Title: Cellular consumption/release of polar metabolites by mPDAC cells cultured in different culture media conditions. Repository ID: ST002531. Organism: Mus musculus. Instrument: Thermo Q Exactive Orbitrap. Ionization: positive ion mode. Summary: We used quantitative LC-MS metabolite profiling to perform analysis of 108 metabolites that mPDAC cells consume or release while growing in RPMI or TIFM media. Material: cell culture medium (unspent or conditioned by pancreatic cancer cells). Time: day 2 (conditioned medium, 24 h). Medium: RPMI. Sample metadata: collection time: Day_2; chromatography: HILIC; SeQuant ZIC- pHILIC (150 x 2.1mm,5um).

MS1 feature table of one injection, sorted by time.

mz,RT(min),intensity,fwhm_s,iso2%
200.129,3.54,8.9e4,13,-
250.192,3.54,7.6e4,12,-
399.213,3.54,7.6e4,11,-
128.709,3.54,7.4e4,6,-
82.048,3.54,7.1e4,151,-
187.108,3.54,7.0e4,23,-
123.051,3.56,6.0e5,8,-
120.102,3.56,3.2e5,71,-
95.061,3.56,2.5e5,110,-
174.117,3.56,2.1e5,8,-
166.087,3.56,1.5e5,14,-
92.089,3.56,1.5e5,11,-
176.038,3.56,1.5e5,8,-
356.373,3.56,1.3e5,13,-
119.072,3.56,1.3e5,5,-
174.113,3.56,1.3e5,16,-
206.103,3.56,1.0e5,11,-
244.118,3.56,8.3e4,12,-
222.113,3.56,7.6e4,18,-
170.093,3.57,3.2e5,11,-
176.113,3.57,1.7e5,8,-
180.066,3.57,1.2e5,8,-
164.092,3.57,1.0e5,12,-
245.195,3.57,8.6e4,14,-
140.071,3.57,7.7e4,10,-
496.422,3.57,7.0e4,13,-
195.067,3.59,1.4e5,8,-
159.537,3.59,1.3e5,7,-
191.092,3.59,9.7e4,6,-
209.131,3.59,5.7e4,7,-
228.269,3.61,1.6e5,20,-
263.097,3.61,5.9e4,8,-
153.066,3.61,5.8e4,7,-
233.915,3.63,3.9e5,12,-
235.914,3.63,3.6e5,11,-
315.113,3.63,1.9e5,12,-
105.954,3.63,1.2e5,16,-
245.150,3.63,1.0e5,25,-
237.912,3.63,1.0e5,8,-
154.087,3.63,7.2e4,13,-
206.123,3.63,6.1e4,7,-
230.103,3.63,5.8e4,8,-
130.967,3.63,5.5e4,17,-
796.680,3.63,5.2e4,45,-
260.128,3.63,5.1e4,8,-
250.094,3.65,3.3e5,11,-
103.956,3.65,2.6e5,17,-
144.066,3.65,1.6e5,20,-
220.109,3.65,7.6e4,6,-
250.988,3.65,7.3e4,43,-
399.028,3.65,7.1e4,18,-
200.076,3.65,6.5e4,7,-
312.363,3.65,4.8e4,15,-
272.259,3.65,4.4e4,13,-
247.108,3.68,2.2e5,11,-
212.104,3.68,9.6e4,12,-
159.077,3.68,8.5e4,10,-
174.105,3.68,8.3e4,10,-
143.155,3.68,4.9e4,21,-
117.103,3.68,4.3e4,13,-
134.082,3.70,1.6e5,20,-
232.155,3.70,1.2e5,10,-
209.122,3.70,9.0e4,11,-
292.015,3.70,4.7e4,21,-
381.298,3.72,5.6e4,47,-
234.918,3.72,5.1e4,16,-
220.064,3.74,1.3e5,11,-
205.155,3.74,1.0e5,12,-
212.104,3.74,6.8e4,11,-
159.539,3.74,5.7e4,12,-
120.056,3.74,5.7e4,24,-
188.092,3.74,5.3e4,28,-
125.096,3.74,4.3e4,10,-
210.111,3.76,6.9e5,12,-
142.123,3.76,6.7e5,12,-
276.145,3.76,1.9e5,25,-
153.091,3.76,1.3e5,12,-
291.192,3.76,1.0e5,12,-
124.112,3.76,7.7e4,12,-
135.081,3.76,7.4e4,12,-
152.107,3.76,6.6e4,17,-
146.102,3.78,1.6e5,10,-
270.155,3.78,1.6e5,12,-
253.129,3.78,7.8e4,11,-
151.053,3.80,8.5e4,12,-
136.062,3.80,6.3e4,36,-
148.043,3.82,5.9e5,10,-
201.124,3.82,8.3e4,15,-
132.075,3.82,4.8e4,12,-
342.172,3.84,5.3e4,16,-
147.077,3.86,1.3e5,28,-
252.110,3.88,1.4e5,16,-
207.107,3.90,1.0e5,18,-
104.067,3.90,5.1e4,24,-
282.192,3.94,1.4e5,22,-
187.112,3.94,9.4e4,13,-
133.107,3.94,9.4e4,13,-
159.086,3.96,6.9e4,13,-
129.139,3.96,5.6e4,41,-
168.077,3.96,4.4e4,21,-
176.038,3.98,1.3e5,17,-
175.119,4.00,2.0e5,35,-
147.086,4.00,8.2e4,10,-
170.048,4.00,7.5e4,6,-
424.069,4.00,7.0e4,10,-
227.201,4.00,5.7e4,28,-
151.087,4.00,5.4e4,19,-
181.139,4.00,5.3e4,7,-
180.124,4.02,1.1e5,18,-
244.168,4.02,1.1e5,14,-
194.103,4.02,8.8e4,13,-
224.092,4.02,5.2e4,13,-
170.069,4.04,1.8e5,17,-
193.098,4.04,1.8e5,13,-
135.064,4.04,1.6e5,14,-
352.033,4.04,1.5e5,13,-
170.057,4.04,9.4e4,16,-
865.309,4.04,6.7e4,8,-
281.114,4.04,5.3e4,13,-
753.790,4.04,4.7e4,19,-
170.105,4.06,1.9e5,13,-
170.096,4.06,1.7e5,12,-
245.068,4.06,1.4e5,14,-
132.102,4.06,1.2e5,17,-
247.075,4.06,1.1e5,12,-
152.077,4.06,7.8e4,8,-
701.631,4.06,7.3e4,43,-
248.059,4.06,7.3e4,12,-
337.140,4.06,6.1e4,17,-
138.066,4.06,5.4e4,11,-
136.105,4.06,5.0e4,13,-
469.813,4.06,4.9e4,12,-
264.962,4.06,4.6e4,10,-
162.562,4.06,4.4e4,11,-
160.097,4.08,3.7e5,14,-
273.059,4.08,3.0e5,13,-
347.141,4.08,2.0e5,10,-
159.538,4.08,1.3e5,7,-
335.042,4.08,8.6e4,8,-
169.098,4.08,8.1e4,22,-
662.511,4.08,7.8e4,13,-
284.197,4.08,6.2e4,41,-
164.137,4.08,6.1e4,28,-
325.228,4.08,6.0e4,24,-
256.782,4.08,5.8e4,10,-
294.447,4.08,5.7e4,16,-
192.272,4.08,5.5e4,10,-
350.412,4.08,5.0e4,17,-
216.328,4.08,4.9e4,18,-
287.221,4.08,4.8e4,6,-
158.611,4.08,4.7e4,11,-
92.482,4.08,4.5e4,13,-
214.108,4.08,4.5e4,29,-
195.082,4.10,2.9e5,13,-
638.144,4.10,1.0e5,11,-
424.364,4.10,9.8e4,77,-
138.055,4.10,9.2e4,12,-
233.093,4.10,8.3e4,11,-
235.093,4.10,7.4e4,13,-
233.114,4.10,7.3e4,16,-
865.331,4.10,7.3e4,11,-
159.596,4.10,6.7e4,12,-
120.066,4.10,5.5e4,8,-
245.195,4.10,5.1e4,13,-
354.285,4.10,5.0e4,18,-
586.863,4.10,4.9e4,16,-
250.891,4.10,4.6e4,12,-
305.086,4.10,4.6e4,12,-
205.905,4.10,4.6e4,12,-
290.116,4.12,2.3e5,16,-
137.046,4.12,2.3e5,16,-
124.076,4.12,1.8e5,12,-
186.077,4.12,8.6e4,19,-
553.846,4.12,7.2e4,8,-
216.124,4.12,5.8e4,63,-
523.457,4.12,5.3e4,23,-
224.284,4.12,4.7e4,5,-
116.071,4.12,4.4e4,39,-
171.079,4.14,3.8e5,14,-
283.104,4.14,1.7e5,13,-
170.052,4.14,1.0e5,12,-
258.109,4.14,7.6e4,14,-
117.066,4.14,6.4e4,62,-
346.145,4.14,6.0e4,7,-
405.200,4.14,6.0e4,50,-
219.098,4.14,5.9e4,12,-
159.479,4.14,5.9e4,13,-
350.418,4.14,5.5e4,16,-
195.077,4.14,5.4e4,12,-
258.147,4.14,5.4e4,11,-
168.776,4.14,4.8e4,14,-
318.196,4.14,4.7e4,16,-
250.178,4.14,4.6e4,69,-
121.040,4.16,5.9e5,12,-
242.114,4.16,4.4e5,20,-
170.071,4.16,2.9e5,13,-
377.146,4.16,1.7e5,18,-
119.072,4.16,1.0e5,20,-
240.192,4.16,8.3e4,23,-
192.135,4.16,7.7e4,13,-
